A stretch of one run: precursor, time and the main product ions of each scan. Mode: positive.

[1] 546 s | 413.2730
       mz Abundance
  109.094     0.348
  116.061     0.348
  119.082     0.366
  121.094     0.329
  124.991     0.256
  154.934     0.299
  171.155     0.305
  172.004     0.274
  177.014     0.268
  178.999     0.335
  183.839     0.256
  184.066     0.335
  184.974     0.305
  186.987     0.287
  189.013     0.671
  190.991     0.299
  192.951     0.323
  196.064     0.311
  199.023     0.311
  223.988     0.335
  225.002     0.287
  238.217     0.293
  259.091     0.281
  296.056     0.299
  299.121     0.299
  301.139     1.000
  332.293     0.348
  336.138     0.262
  337.255     0.329
  339.217     0.305
  341.091     0.232
  343.189     0.421
  344.195     0.305
  346.210     0.250
  359.243     0.244
  361.240     0.323

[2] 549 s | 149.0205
       mz Abundance
   91.051     0.473
  107.052     0.310
  120.074     1.000
  121.019     0.395
  123.957     0.364
  131.058     0.357
  132.875     0.109
  134.087     0.434
  135.099     0.473
  146.089     0.488
  147.086     0.481
  149.018     0.171

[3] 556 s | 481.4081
       mz Abundance
   75.883     0.072
  107.075     0.069
  134.091     0.149
  148.107     0.191
  149.087     0.140
  149.107     0.115
  155.053     0.081
  166.115     0.133
  167.100     0.258
  167.125     0.069
  176.100     0.552
  194.113     0.423
  195.123     0.069
  196.114     0.073
  204.101     0.119
  212.123     0.135
  220.855     0.073
  222.107     1.000
  223.110     0.096
  224.957     0.063
  240.119     0.267
  241.123     0.089
  264.266     0.104
  265.266     0.096
  270.270     0.072
  335.150     0.072
  337.898     0.068
  339.201     0.067
  345.193     0.066
  351.024     0.066
  353.164     0.078
  371.784     0.069
  407.815     0.112
  408.311     0.067
  434.482     0.073
  479.364     0.065

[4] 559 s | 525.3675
       mz Abundance
  123.112     0.119
  161.051     0.101
  179.074     0.229
  189.053     0.171
  214.098     0.101
  225.067     0.255
  235.164     0.125
  246.877     0.136
  261.949     0.096
  283.164     0.110
  283.268     0.177
  284.267     0.148
  285.147     1.000
  285.174     0.142
  286.150     0.209
  312.322     0.142
  313.043     0.096
  313.177     0.841
  314.182     0.154
  315.187     0.090
  315.947     0.122
  337.109     0.151
  342.227     0.130
  355.212     0.159
  371.200     0.116
  453.328     0.139
  468.318     0.122
  471.225     0.125
  479.344     0.119
  504.333     0.116
  508.416     0.128
  522.291     0.125
  522.327     0.116
  522.568     0.151
  523.519     0.107
  523.587     0.113

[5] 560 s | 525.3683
       mz Abundance
  113.124     0.224
  119.017     0.291
  123.106     0.262
  142.018     0.219
  191.178     0.157
  217.119     0.209
  225.069     0.267
  235.166     0.176
  238.245     0.300
  255.161     0.148
  259.995     0.162
  263.196     0.381
  285.147     1.000
  286.140     0.195
  287.172     0.219
  299.121     0.276
  312.171     0.205
  313.177     0.762
  314.185     0.138
  321.238     0.214
  323.163     0.291
  341.363     0.252
  351.386     0.276
  423.915     0.281
  425.350     0.200
  429.203     0.157
  484.288     0.157
  506.377     0.181
  507.419     0.338
  508.035     0.209
  508.376     0.214
  520.937     0.310
  522.380     0.214
  522.518     0.186
  522.595     0.176
  523.610     0.181

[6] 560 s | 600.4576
       mz Abundance
   47.906     0.099
  109.056     0.104
  133.062     0.119
  135.035     0.112
  151.063     0.088
  161.061     0.101
  177.112     0.108
  179.065     0.110
  180.074     0.095
  182.087     0.112
  189.051     0.182
  192.984     0.089
  197.077     0.115
  198.078     0.104
  207.062     0.322
  209.077     0.095
  222.226     0.108
  225.072     1.000
  226.076     0.257
  236.129     0.104
  243.075     0.099
  244.088     0.147
  253.141     0.095
  264.120     0.251
  276.104     0.102
  282.140     0.175
  283.139     0.104
  300.044     0.106
  301.286     0.093
  305.173     0.093
  321.206     0.106
  337.201     0.099
  339.234     0.119
  351.222     0.112
  493.292     0.099
  575.935     0.114

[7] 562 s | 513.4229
       mz Abundance
  140.929     0.316
  141.120     0.470
  202.961     0.245
  203.139     0.347
  207.131     0.378
  215.154     0.643
  240.054     0.592
  253.065     0.429
  253.274     0.429
  256.259     1.000
  256.297     0.561
  256.992     0.357
  257.263     0.163
  265.264     0.214
  271.122     0.878
  272.132     0.388
  283.255     0.480
  285.980     0.163
  311.296     0.459
  315.194     0.429
  329.128     0.561
  344.174     0.541
  379.774     0.296
  385.237     0.316
  399.121     0.429
  414.279     0.766
  427.092     0.347
  429.690     0.398
  435.757     0.347
  445.206     0.378
  448.398     0.439
  451.843     0.255
  473.339     0.265
  497.237     0.449
  511.362     0.531

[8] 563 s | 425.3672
       mz Abundance
   65.003     0.543
   87.961     0.815
   97.057     0.229
  134.089     0.600
  155.201     0.457
  158.030     1.000
  162.978     0.700
  166.995     0.672
  173.073     0.700
  175.991     0.557
  184.067     0.929
  185.003     0.643
  214.028     0.714
  238.113     0.643
  271.187     0.586
  276.815     0.386
  291.184     0.343
  319.198     0.672
  331.214     0.743
  342.662     0.457
  353.930     0.729
  365.115     0.686
  371.242     0.429
  377.293     0.743
  396.098     0.414
  410.283     0.786
  422.249     0.400
  422.474     0.314
  423.386     0.743

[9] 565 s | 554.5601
       mz Abundance
   95.002     0.211
  120.071     0.188
  133.074     0.206
  167.991     0.252
  173.070     0.215
  197.132     0.234
  215.138     0.238
  254.278     0.252
  266.129     0.275
  269.234     0.188
  270.275     1.000
  271.278     0.651
  272.282     0.202
  275.159     0.215
  277.116     0.193
  279.027     0.238
  284.249     0.184
  288.287     0.275
  289.283     0.202
  298.307     0.252
  300.281     0.174
  310.987     0.220
  311.289     0.436
  313.180     0.362
  379.405     0.197
  380.413     0.193
  392.337     0.193
  397.413     0.193
  452.332     0.220
  489.330     0.234
  504.337     0.202
  536.369     0.293
  551.631     0.197
  552.285     0.271
  552.439     0.271
  552.527     0.184

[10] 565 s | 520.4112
       mz Abundance
   66.079     0.372
  132.092     0.386
  150.987     0.276
  163.112     0.345
  177.109     0.427
  177.159     0.359
  184.073     0.317
  188.109     0.290
  191.101     0.290
  191.120     0.338
  192.109     0.331
  201.088     0.359
  203.133     0.234
  208.060     0.290
  208.129     0.372
  210.114     0.248
  220.175     0.317
  225.070     0.283
  250.139     0.662
  250.252     0.276
  251.134     0.662
  264.267     0.469
  278.149     0.248
  283.056     0.303
  283.284     0.338
  295.103     0.338
  296.117     0.255
  323.105     0.241
  358.066     0.241
  362.182     0.365
  407.237     1.000
  408.248     0.331
  409.268     0.435
  463.332     0.297
  503.238     0.345
  517.368     0.241

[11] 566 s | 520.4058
       mz Abundance
  107.081     0.271
  130.997     0.271
  144.073     0.362
  147.108     0.261
  173.073     0.201
  178.207     0.206
  179.063     0.241
  181.114     0.246
  189.118     0.286
  191.105     0.327
  201.848     0.221
  207.057     0.216
  208.123     0.246
  211.128     0.261
  219.096     0.241
  233.132     0.236
  250.140     0.954
  251.138     0.261
  277.107     0.196
  278.136     0.452
  279.141     0.271
  295.112     0.201
  296.148     0.201
  297.153     0.226
  309.284     0.432
  319.867     0.271
  334.272     0.201
  351.024     0.306
  391.191     0.286
  397.290     0.221
  407.241     1.000
  481.079     0.236
  485.326     0.226
  517.366     0.266
  518.016     0.256
  518.346     0.216

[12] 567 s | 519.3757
       mz Abundance
  132.069     0.214
  135.111     0.214
  177.085     0.267
  188.107     0.205
  190.118     0.252
  190.159     0.233
  191.101     0.243
  209.116     0.238
  217.101     0.224
  223.087     0.290
  232.126     0.233
  233.153     0.248
  248.769     0.214
  250.139     0.733
  251.146     0.448
  253.175     0.295
  277.099     0.252
  278.136     0.229
  295.106     0.452
  296.143     0.367
  303.160     0.276
  311.296     0.210
  331.963     0.319
  349.289     0.352
  355.362     0.229
  359.163     0.233
  360.280     0.238
  362.046     0.229
  407.236     1.000
  408.245     0.333
  411.198     0.286
  415.417     0.271
  496.234     0.238
  507.371     0.229
  508.156     0.267
  510.401     0.290

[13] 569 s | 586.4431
       mz Abundance
   77.998     0.184
  123.068     0.232
  135.072     0.188
  137.059     0.201
  140.066     0.188
  145.059     0.201
  145.112     0.218
  151.036     0.201
  165.049     0.369
  181.041     0.498
  189.057     0.222
  191.068     0.508
  193.046     0.290
  195.054     0.338
  198.083     0.184
  205.887     0.205
  209.074     0.423
  211.052     0.672
  213.068     1.000
  214.081     0.198
  225.069     0.556
  226.073     0.181
  229.064     0.188
  249.107     0.212
  253.064     0.737
  255.122     0.191
  256.264     0.440
  271.151     0.215
  281.136     0.218
  281.168     0.184
  300.296     0.205
  323.188     0.225
  474.274     0.188
  479.252     0.283
  583.377     0.314
  584.563     0.945

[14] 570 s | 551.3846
       mz Abundance
   95.004     0.283
  142.936     0.268
  223.066     0.293
  261.173     0.338
  268.285     0.258
  269.891     0.278
  270.275     0.692
  271.274     0.222
  280.268     0.212
  283.123     0.227
  283.262     0.389
  284.295     0.283
  288.302     0.252
  297.259     0.232
  298.306     0.460
  298.344     0.258
  310.149     0.258
  311.161     0.606
  311.293     0.727
  311.341     0.182
  312.107     0.263
  312.164     0.252
  312.810     0.227
  313.177     1.000
  314.160     0.197
  314.185     0.727
  314.216     0.202
  325.301     0.278
  344.154     0.222
  347.158     0.197
  378.402     0.177
  411.343     0.197
  492.315     0.247
  527.893     0.187
  543.897     0.192
  551.378     0.864

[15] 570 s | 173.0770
       mz Abundance
   68.075     0.178
  115.033     0.145
  115.047     0.168
  126.039     0.151
  144.073     0.115
  145.073     0.135
  146.081     0.201
  147.956     0.079
  155.058     0.168
  159.082     0.316
  159.105     0.197
  160.093     1.000
  160.117     0.257
  165.064     0.079

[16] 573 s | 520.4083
       mz Abundance
  131.078     0.132
  135.077     0.110
  145.059     0.102
  149.092     0.124
  151.075     0.120
  163.074     0.092
  163.110     0.092
  188.115     0.104
  188.978     0.094
  190.116     0.253
  191.103     0.230
  207.094     0.116
  209.117     0.118
  232.126     0.096
  240.220     0.100
  250.139     1.000
  251.148     0.216
  264.271     0.096
  271.200     0.102
  278.141     0.214
  279.135     0.167
  285.132     0.116
  292.204     0.096
  296.111     0.096
  296.147     0.584
  297.156     0.096
  346.728     0.120
  347.236     0.106
  351.181     0.098
  363.182     0.106
  407.238     0.969
  407.322     0.100
  408.242     0.342
  408.268     0.183
  409.267     0.165
  473.053     0.143

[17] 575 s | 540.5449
       mz Abundance
   97.888     0.118
  102.082     0.130
  133.084     0.158
  139.137     0.144
  163.094     0.172
  182.888     0.130
  190.194     0.115
  213.865     0.124
  223.280     0.127
  223.819     0.152
  239.758     0.138
  256.125     0.155
  256.259     0.558
  257.264     0.130
  261.125     0.141
  264.273     0.118
  274.272     0.391
  282.278     0.149
  283.261     0.611
  284.291     0.248
  286.297     0.130
  300.285     0.169
  303.306     0.127
  311.291     1.000
  312.298     0.301
  314.176     0.217
  315.166     0.251
  335.215     0.138
  366.310     0.132
  377.204     0.152
  377.231     0.144
  408.315     0.169
  441.294     0.270
  522.518     0.166
  531.864     0.146
  537.324     0.121

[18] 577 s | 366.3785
       mz Abundance
  107.079     0.109
  110.920     0.107
  125.076     0.033
  133.095     0.100
  139.104     0.071
  150.123     0.104
  151.141     0.120
  166.161     0.104
  176.152     0.122
  180.785     0.049
  214.133     0.100
  239.066     0.093
  254.250     0.100
  284.210     0.109
  284.293     1.000
  284.908     0.022
  285.297     0.189
  287.155     0.076
  297.317     0.084
  298.801     0.027
  324.321     0.142
  347.177     0.091
  366.379     0.089

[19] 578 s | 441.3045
       mz Abundance
  106.990     0.319
  123.112     0.396
  129.007     0.417
  149.127     0.389
  165.984     0.174
  172.992     0.424
  184.066     0.271
  190.014     0.333
  199.959     1.000
  199.995     0.042
  201.950     0.250
  203.131     0.104
  215.019     0.417
  219.169     0.569
  222.936     0.271
  228.270     0.417
  239.103     0.326
  249.253     0.236
  256.077     0.278
  260.165     0.326
  264.228     0.257
  266.951     0.347
  271.981     0.361
  283.228     0.174
  315.152     0.208
  317.154     0.299
  385.229     0.333
  393.146     0.438
  408.283     0.250
  409.232     0.201
  409.377     0.403
  438.232     0.229

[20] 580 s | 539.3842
       mz Abundance
   97.091     0.068
  123.110     0.068
  142.860     0.073
  219.164     0.135
  231.070     0.060
  236.280     0.064
  249.176     0.282
  256.257     0.177
  257.258     0.127
  263.195     0.069
  264.263     0.064
  274.272     0.118
  283.258     0.139
  283.294     0.077
  284.290     0.190
  285.286     0.131
  286.296     0.069
  289.685     0.060
  299.163     0.973
  300.163     0.104
  301.168     0.090
  302.165     0.065
  304.981     0.092
  311.289     0.472
  312.296     0.156
  313.178     1.000
  314.183     0.141
  315.174     0.105
  315.201     0.064
  320.322     0.059
  361.754     0.077
  376.392     0.073
  441.214     0.070
  441.293     0.064
  457.301     0.061
  528.766     0.066

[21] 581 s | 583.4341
       mz Abundance
   88.009     0.075
  105.064     0.078
  106.966     0.089
  149.161     0.091
  151.078     0.086
  155.117     0.089
  161.052     0.219
  162.054     0.155
  169.112     0.089
  179.069     0.220
  189.060     0.081
  190.046     0.075
  197.077     0.166
  207.062     0.205
  207.094     0.109
  208.063     0.083
  225.071     1.000
  226.073     0.359
  231.204     0.083
  244.084     0.084
  246.152     0.122
  250.092     0.075
  263.131     0.084
  264.122     0.104
  282.137     0.089
  283.153     0.091
  283.256     0.084
  299.148     0.075
  300.150     0.074
  313.117     0.075
  348.230     0.078
  426.232     0.089
  447.265     0.080
  461.322     0.084
  535.338     0.075
  581.381     0.104

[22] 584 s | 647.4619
       mz Abundance
  129.063     0.436
  130.158     0.492
  145.116     0.419
  164.000     0.395
  184.072     0.581
  193.128     0.363
  213.104     0.395
  253.064     0.371
  264.261     0.807
  282.275     1.000
  284.283     0.395
  289.158     0.387
  291.201     0.589
  307.237     0.532
  318.203     0.395
  337.258     0.363
  402.961     0.363
  439.194     0.460
  446.777     0.387
  449.991     0.428
  483.246     0.363
  488.469     0.371
  490.366     0.436
  519.389     0.468
  532.254     0.363
  535.336     0.952
  555.465     0.387
  587.542     0.395
  610.608     0.387
  614.513     0.387
  635.291     0.371
  644.517     0.444
  645.057     0.379
  645.478     0.428
  645.499     0.371
  645.519     0.387

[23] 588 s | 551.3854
       mz Abundance
  102.058     0.060
  112.953     0.078
  127.843     0.051
  133.084     0.068
  144.071     0.089
  146.987     0.078
  161.874     0.063
  165.085     0.055
  177.008     0.052
  208.025     0.063
  211.883     0.064
  219.011     0.057
  240.847     0.065
  255.730     0.067
  261.182     0.157
  262.179     0.109
  264.839     0.073
  265.266     0.059
  280.265     0.060
  286.006     0.057
  291.986     0.077
  294.149     0.056
  306.209     0.061
  311.162     1.000
  311.296     0.051
  312.164     0.262
  313.176     0.810
  314.179     0.106
  341.050     0.066
  346.147     0.058
  407.254     0.057
  493.273     0.064
  527.353     0.052
  532.414     0.051
  548.356     0.069
  549.344     0.052

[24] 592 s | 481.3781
       mz Abundance
   61.926     0.084
  111.108     0.106
  143.006     0.081
  151.996     0.099
  179.100     0.189
  183.216     0.101
  217.043     0.083
  237.119     0.073
  240.143     0.073
  262.997     0.075
  263.194     1.000
  264.202     0.218
  265.199     0.079
  265.244     0.101
  281.205     0.116
  306.927     0.103
  311.036     0.090
  311.285     0.094
  312.167     0.167
  313.177     0.493
  314.180     0.237
  314.282     0.101
  315.085     0.072
  315.173     0.072
  316.170     0.086
  317.126     0.073
  368.357     0.079
  371.800     0.079
  403.793     0.081
  406.432     0.084
  419.816     0.088
  425.813     0.072
  440.137     0.084
  457.442     0.088
  466.490     0.083
  478.425     0.086

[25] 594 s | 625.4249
       mz Abundance
  140.007     0.078
  144.071     0.084
  146.937     0.087
  161.053     0.085
  163.067     0.125
  170.973     0.090
  177.053     0.105
  181.045     0.148
  191.063     0.078
  208.066     0.110
  208.126     0.090
  209.078     0.279
  235.060     0.087
  236.051     0.090
  239.048     0.201
  252.157     0.093
  253.067     0.361
  293.245     0.102
  299.062     0.081
  313.176     0.079
  330.171     0.088
  330.334     0.081
  335.216     1.000
  336.219     0.146
  341.661     0.087
  355.084     0.096
  384.757     0.084
  385.199     0.375
  386.205     0.157
  409.236     0.079
  481.368     0.098
  528.282     0.081
  564.448     0.087
  622.385     0.091
  623.438     0.102
  625.419     0.293

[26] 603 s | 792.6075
       mz Abundance
  175.058     0.067
  183.971     0.070
  184.017     0.068
  184.067     1.000
  185.067     0.059
  188.079     0.073
  258.285     0.074
  261.141     0.068
  264.159     0.066
  266.171     0.075
  266.259     0.077
  267.016     0.058
  270.015     0.067
  271.190     0.067
  356.288     0.082
  365.240     0.066
  393.200     0.052
  419.245     0.059
  436.226     0.062
  448.263     0.074
  449.304     0.114
  449.346     0.046
  486.321     0.050
  507.290     0.073
  526.341     0.081
  527.337     0.077
  553.392     0.052
  605.533     0.059
  649.080     0.054
  654.546     0.071
  655.554     0.068
  731.894     0.051
  753.276     0.047
  786.919     0.050
  789.553     0.047
  789.969     0.055

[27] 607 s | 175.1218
       mz Abundance
  115.048     0.204
  120.076     0.219
  133.082     0.264
  145.074     0.264
  145.133     0.050
  146.090     0.174
  157.073     0.269
  158.089     0.617
  159.086     1.000
  160.092     0.741
  160.138     0.333
  161.063     0.254
  161.091     0.219
  173.113     0.134
  175.118     0.249

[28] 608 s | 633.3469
       mz Abundance
   95.078     0.217
  100.104     0.207
  102.123     0.444
  131.049     0.182
  151.961     0.217
  169.185     0.268
  173.071     0.318
  175.116     0.263
  231.062     0.222
  241.069     0.263
  273.183     0.197
  331.090     0.172
  345.115     0.222
  347.116     1.000
  347.162     0.182
  347.203     0.263
  348.118     0.237
  349.107     0.227
  349.144     0.187
  350.108     0.192
  353.175     0.212
  365.135     0.263
  365.176     0.247
  367.115     0.263
  368.122     0.202
  371.200     0.192
  419.144     0.308
  437.153     0.308
  444.212     0.263
  457.157     0.247
  524.443     0.207
  531.304     0.323
  531.400     0.278
  567.320     0.258
  630.471     0.187
  633.341     0.338

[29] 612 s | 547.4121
       mz Abundance
  102.980     0.280
  104.993     1.000
  105.999     0.435
  111.112     0.238
  120.990     0.845
  121.028     0.095
  127.140     0.345
  137.978     0.190
  193.014     0.476
  193.108     0.077
  195.004     0.268
  196.965     0.179
  232.971     0.208
  244.996     0.262
  270.257     0.303
  271.085     0.310
  271.220     0.060
  273.183     0.292
  313.173     0.131
  345.200     0.202
  349.129     0.298
  365.153     0.286
  372.316     0.256
  386.323     0.137
  401.167     0.303
  420.048     0.101
  495.804     0.327
  523.154     0.101
  544.454     0.268
  545.355     0.202
  545.399     0.214

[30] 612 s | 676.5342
       mz Abundance
  110.112     0.224
  111.108     0.205
  144.171     0.228
  146.112     1.000
  147.085     0.552
  147.113     0.151
  147.151     0.131
  147.830     0.170
  148.086     0.166
  148.104     0.170
  149.093     0.151
  150.088     0.154
  150.119     0.112
  151.116     0.166
  184.063     0.398
  237.177     0.070
  247.193     0.151
  270.964     0.158
  280.258     0.139
  313.277     0.220
  328.189     0.093
  347.113     0.104
  364.264     0.104
  365.122     0.162
  368.456     0.108
  438.293     0.220
  465.321     0.116
  638.630     0.131
  652.130     0.089
  658.526     0.104
  673.477     0.073

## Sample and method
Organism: Homo sapiens
Mass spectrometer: maXis
Sample: extract: ethyl acetate then methanol; clinical group: cystic fibrosis; material: sputum
Project: Old Sputum Longitudinal
